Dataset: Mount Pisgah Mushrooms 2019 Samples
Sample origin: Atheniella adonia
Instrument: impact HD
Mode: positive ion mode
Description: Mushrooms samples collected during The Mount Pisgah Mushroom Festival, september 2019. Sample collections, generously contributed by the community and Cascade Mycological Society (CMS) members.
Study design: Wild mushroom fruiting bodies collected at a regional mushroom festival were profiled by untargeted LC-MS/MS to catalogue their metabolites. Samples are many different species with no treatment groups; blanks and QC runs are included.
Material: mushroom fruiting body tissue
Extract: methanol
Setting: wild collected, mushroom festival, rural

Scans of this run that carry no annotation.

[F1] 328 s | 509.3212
(150.0676; 0.03)
(177.0308; 0.06)
(179.0464; 0.04)
(405.2690; 0.04)
(489.2932; 0.05)
(491.3097; 0.15)
(492.3127; 0.05)
(506.2925; 0.03)
(507.3074; 0.36)
(509.3203; 1.00)

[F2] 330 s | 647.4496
(317.1979; 0.02)
(319.2132; 0.02)
(335.2092; 0.32)
(336.2122; 0.07)
(337.2166; 0.01)
(353.2190; 0.02)
(533.3440; 0.01)
(629.4399; 0.01)
(645.4337; 0.02)
(647.4503; 1.00)

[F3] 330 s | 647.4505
(317.1973; 0.02)
(319.2127; 0.01)
(333.1941; 0.01)
(335.2092; 0.42)
(336.2129; 0.09)
(337.2169; 0.01)
(353.2206; 0.02)
(629.4376; 0.02)
(645.4349; 0.02)
(647.4501; 1.00)

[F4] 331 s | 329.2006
(109.0729; 0.15)
(149.0722; 0.18)
(171.0587; 0.21)
(187.0915; 1.00)
(188.0958; 0.10)
(199.0931; 0.13)
(213.1095; 0.20)
(227.1280; 0.12)
(269.1781; 0.08)
(271.1918; 0.31)

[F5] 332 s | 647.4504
(317.1979; 0.01)
(333.1934; 0.04)
(335.2090; 0.33)
(336.2129; 0.07)
(337.2176; 0.01)
(353.2205; 0.04)
(547.3613; 0.01)
(629.4387; 0.02)
(645.4335; 0.04)
(647.4503; 1.00)

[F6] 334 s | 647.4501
(317.1975; 0.01)
(333.1936; 0.05)
(335.2092; 0.43)
(336.2127; 0.09)
(349.2233; 0.01)
(353.2208; 0.07)
(354.2244; 0.01)
(629.4407; 0.02)
(645.4338; 0.04)
(647.4498; 1.00)

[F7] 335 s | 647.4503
(317.1981; 0.03)
(333.1933; 0.06)
(335.2092; 0.84)
(336.2127; 0.18)
(349.2251; 0.05)
(351.2053; 0.03)
(353.2204; 0.16)
(354.2251; 0.04)
(645.4316; 0.08)
(647.4503; 1.00)

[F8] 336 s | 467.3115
(121.0743; 0.87)
(133.0761; 0.82)
(135.0911; 0.61)
(137.0347; 1.00)
(147.0923; 0.62)
(159.0942; 0.74)
(161.1103; 0.62)
(187.1277; 0.95)
(201.1447; 0.82)
(341.2739; 0.89)

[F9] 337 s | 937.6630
(231.1573; 0.14)
(245.1745; 0.21)
(341.2746; 0.84)
(342.2780; 0.19)
(451.3159; 0.38)
(452.3181; 0.13)
(453.3312; 0.21)
(469.3269; 1.00)
(470.3297; 0.29)
(471.3412; 0.15)

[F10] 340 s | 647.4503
(335.2092; 1.00)
(336.2124; 0.20)
(337.2162; 0.02)
(647.4501; 0.36)

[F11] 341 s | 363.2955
(81.0379; 0.24)
(157.0780; 1.00)
(159.0941; 0.34)
(183.0959; 0.29)
(237.1472; 0.42)
(249.1490; 0.23)
(251.1635; 0.42)
(252.1716; 0.73)
(253.1773; 0.28)
(363.2956; 0.44)

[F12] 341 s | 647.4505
(195.0793; 0.03)
(335.2093; 1.00)
(336.2126; 0.20)
(337.2160; 0.03)
(647.4500; 0.31)

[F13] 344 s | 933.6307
(431.2892; 0.28)
(449.2999; 1.00)
(450.3042; 0.30)
(451.3144; 0.25)
(465.2926; 0.30)
(467.2737; 0.26)
(469.3235; 0.42)
(479.2737; 0.24)
(491.3084; 0.31)
(523.3378; 0.29)

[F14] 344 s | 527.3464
(133.0608; 0.11)
(137.0342; 0.11)
(406.2736; 0.21)
(433.3022; 0.17)
(449.3005; 0.14)
(451.3163; 0.19)
(492.3126; 0.95)
(493.3143; 0.25)
(524.3393; 1.00)
(525.3414; 0.34)

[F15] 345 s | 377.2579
(130.9760; 0.09)
(148.9887; 0.07)
(157.0783; 0.12)
(209.1125; 0.09)
(235.1327; 0.07)
(249.1483; 0.08)
(319.1824; 0.06)
(337.1959; 0.12)
(338.2001; 0.09)
(377.2576; 1.00)

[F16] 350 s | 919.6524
(155.0472; 0.07)
(323.1902; 0.07)
(337.2062; 0.05)
(433.3048; 1.00)
(434.3083; 0.33)
(435.3130; 0.06)
(451.3159; 0.99)
(452.3193; 0.32)
(453.3250; 0.06)
(469.3268; 0.10)

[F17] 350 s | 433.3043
(147.0928; 0.15)
(171.0954; 0.16)
(185.1118; 0.19)
(187.1276; 0.20)
(211.1296; 0.19)
(323.1899; 0.26)
(337.2057; 0.13)
(363.2236; 0.21)
(415.2934; 0.18)
(433.3041; 1.00)

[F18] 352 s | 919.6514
(433.2668; 0.49)
(433.3047; 0.79)
(434.3064; 0.25)
(449.2979; 0.45)
(451.2796; 0.74)
(451.3158; 1.00)
(452.2802; 0.25)
(452.3215; 0.34)
(453.2930; 0.27)
(491.3101; 0.26)

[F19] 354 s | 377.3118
(157.0777; 1.00)
(159.0942; 0.49)
(209.1134; 0.20)
(211.1294; 0.23)
(235.1316; 0.31)
(249.1472; 0.36)
(250.1545; 0.30)
(251.1626; 0.40)
(375.2966; 0.48)
(377.3115; 0.50)

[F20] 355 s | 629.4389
(301.2023; 0.05)
(317.1985; 0.15)
(319.2134; 0.12)
(335.2088; 1.00)
(336.2123; 0.18)
(611.4236; 0.04)
(613.4441; 0.12)
(614.4490; 0.04)
(627.4189; 0.05)
(629.4380; 0.92)

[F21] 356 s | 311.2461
(81.0377; 0.60)
(91.0234; 0.49)
(95.0552; 0.65)
(99.0519; 0.39)
(105.0410; 0.71)
(107.0571; 0.38)
(109.0736; 0.37)
(119.0581; 0.34)
(135.0915; 0.41)
(147.0930; 1.00)

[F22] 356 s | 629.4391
(315.1826; 0.10)
(317.1984; 0.24)
(319.2159; 0.16)
(335.2093; 1.00)
(336.2133; 0.18)
(432.3413; 0.48)
(433.3450; 0.14)
(613.4451; 0.10)
(627.4227; 0.13)
(629.4374; 0.69)

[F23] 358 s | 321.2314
(95.0560; 0.12)
(109.0365; 0.10)
(123.0543; 0.21)
(135.0546; 0.29)
(177.1067; 0.10)
(179.1221; 1.00)
(180.1259; 0.13)
(265.1655; 0.09)
(319.2142; 0.10)
(321.2311; 0.31)

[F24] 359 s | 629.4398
(315.1840; 0.03)
(317.1982; 0.17)
(318.2009; 0.03)
(319.2147; 0.07)
(333.1933; 0.03)
(335.2092; 1.00)
(336.2127; 0.18)
(337.2143; 0.02)
(627.4163; 0.04)
(629.4394; 0.59)

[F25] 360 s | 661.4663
(333.1936; 0.04)
(335.2094; 0.34)
(336.2129; 0.07)
(349.2265; 0.15)
(350.2285; 0.04)
(365.2221; 0.04)
(367.2368; 0.09)
(491.3097; 0.04)
(659.4354; 0.10)
(661.4658; 1.00)

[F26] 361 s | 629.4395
(301.2035; 0.03)
(317.1982; 0.26)
(318.2009; 0.05)
(319.2133; 0.13)
(333.1931; 0.04)
(335.2093; 0.74)
(336.2125; 0.15)
(353.2202; 0.04)
(627.4193; 0.07)
(629.4390; 1.00)

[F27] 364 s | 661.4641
(335.2087; 0.38)
(336.2115; 0.06)
(349.2261; 0.22)
(350.2285; 0.06)
(353.2202; 0.15)
(367.2385; 0.07)
(658.4150; 0.06)
(659.2867; 0.07)
(659.4370; 0.21)
(661.4633; 1.00)

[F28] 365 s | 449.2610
(131.0213; 0.01)
(133.0762; 0.01)
(159.0943; 0.01)
(185.1120; 0.01)
(341.1991; 0.40)
(342.2023; 0.09)
(343.2050; 0.01)
(359.2106; 0.01)
(433.3036; 0.01)
(449.2606; 1.00)

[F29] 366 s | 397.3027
(145.0772; 0.06)
(173.0744; 1.00)
(174.0779; 0.14)
(175.0900; 0.23)
(187.0916; 0.05)
(191.0867; 0.88)
(192.0901; 0.10)
(215.1250; 0.07)
(379.2913; 0.16)
(397.3018; 0.07)

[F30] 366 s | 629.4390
(236.0761; 0.03)
(317.1975; 0.62)
(318.2011; 0.12)
(319.2120; 0.04)
(333.1935; 0.04)
(335.2089; 0.70)
(336.2123; 0.14)
(353.2186; 0.03)
(627.4230; 0.09)
(629.4391; 1.00)
